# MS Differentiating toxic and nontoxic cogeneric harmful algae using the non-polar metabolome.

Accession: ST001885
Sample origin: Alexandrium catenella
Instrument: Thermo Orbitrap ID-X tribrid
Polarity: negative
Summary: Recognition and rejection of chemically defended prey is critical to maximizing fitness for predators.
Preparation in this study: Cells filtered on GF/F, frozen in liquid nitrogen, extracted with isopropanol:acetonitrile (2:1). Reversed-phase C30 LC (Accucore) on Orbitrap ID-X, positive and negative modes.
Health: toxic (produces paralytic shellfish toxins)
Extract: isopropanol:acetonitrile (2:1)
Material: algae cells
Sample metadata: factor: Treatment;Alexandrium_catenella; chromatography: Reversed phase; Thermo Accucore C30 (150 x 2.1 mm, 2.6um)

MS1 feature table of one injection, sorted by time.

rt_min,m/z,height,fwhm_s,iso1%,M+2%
3.77,949.567,1.7e5,3,43,-
3.77,714.491,1.5e5,3,-,-
3.77,698.461,1.4e5,3,-,-
3.77,809.498,1.1e5,4,50,-
3.77,584.468,1.1e5,2,-,-
3.77,231.932,1.0e5,6,-,-
3.77,337.029,8.0e4,16,-,-
3.77,1095.570,7.0e4,2,-,-
3.78,765.516,3.6e5,3,41,-
3.78,879.594,3.5e5,12,-,-
3.78,732.482,2.3e5,4,44,-
3.78,830.535,1.8e5,4,48,-
3.78,699.465,1.2e5,3,-,-
3.78,1031.635,1.1e5,5,75,-
3.78,629.024,7.0e4,10,-,-
3.79,609.521,4.3e5,6,33,-
3.79,1097.649,2.8e5,4,68,-
3.79,916.535,8.8e4,3,-,-
3.79,647.433,8.6e4,2,-,-
3.80,1451.094,3.0e5,3,91,45
3.80,1759.193,2.6e5,3,108,66
3.81,1619.123,7.7e4,4,74,-
3.81,914.589,1.5e5,10,-,-
3.82,784.573,1.8e5,3,-,-
3.82,784.556,1.8e5,4,-,-
3.82,849.609,1.2e5,6,-,-
3.82,1607.171,9.5e4,5,88,-
3.83,785.565,1.8e5,3,37,-
3.83,958.574,1.3e5,7,-,-
3.83,1712.180,1.3e5,7,-,-
3.83,999.498,8.8e4,8,51,-
3.83,1593.157,8.1e4,6,72,-
3.83,888.552,7.8e4,5,-,-
3.84,785.559,2.1e5,3,31,-
3.84,837.652,1.3e5,4,-,-
3.84,851.624,1.2e5,4,-,-
3.84,1519.088,8.5e4,4,113,77
3.84,838.643,7.1e4,4,-,-
3.84,211.276,7.0e4,6,-,-
3.85,593.432,9.9e4,3,-,-
